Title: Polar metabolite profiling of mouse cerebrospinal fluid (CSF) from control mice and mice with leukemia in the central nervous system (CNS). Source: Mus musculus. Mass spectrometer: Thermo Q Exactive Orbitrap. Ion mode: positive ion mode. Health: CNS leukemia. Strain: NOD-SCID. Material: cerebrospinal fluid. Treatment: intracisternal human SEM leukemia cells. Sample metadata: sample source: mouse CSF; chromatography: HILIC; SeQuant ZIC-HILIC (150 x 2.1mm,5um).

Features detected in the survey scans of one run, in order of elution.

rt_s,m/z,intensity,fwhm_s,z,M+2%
227,182.117,3.9e5,22,-,-
227,876.919,2.3e5,21,-,-
227,315.108,1.3e5,11,-,-
229,99.055,2.0e6,17,-,-
229,478.952,9.1e5,43,-,-
229,235.007,8.0e5,17,-,-
229,241.093,6.7e5,17,-,-
229,158.190,6.5e5,24,-,-
229,395.088,5.6e5,14,-,-
229,113.023,5.4e5,14,-,-
229,846.903,5.4e5,24,-,-
229,453.932,2.5e5,13,-,-
229,252.034,2.4e5,11,-,-
229,230.121,2.3e5,21,-,-
230,359.107,4.9e5,49,-,-
230,197.055,4.2e5,16,-,-
230,152.082,2.8e5,33,-,-
230,171.084,2.0e5,9,-,-
232,115.039,1.6e6,19,-,-
232,127.050,9.6e5,25,-,-
232,125.082,8.2e5,17,-,-
232,229.064,4.8e5,21,-,-
232,256.100,2.2e5,24,-,-
232,215.074,1.7e5,17,-,-
234,214.090,1.0e6,47,-,-
234,121.039,7.0e5,32,-,-
234,189.087,6.7e5,24,-,-
234,151.061,3.5e5,6,-,-
234,166.050,2.9e5,76,-,-
234,257.186,2.7e5,19,-,-
234,236.102,2.5e5,24,-,-
234,300.088,2.5e5,9,-,-
234,272.123,2.4e5,71,-,-
234,256.964,2.3e5,8,-,-
234,302.195,2.2e5,11,-,-
234,108.044,2.1e5,70,-,-
234,222.087,1.6e5,13,-,-
235,341.097,1.7e6,92,-,-
235,150.055,1.3e6,28,-,-
235,229.118,1.2e6,48,-,-
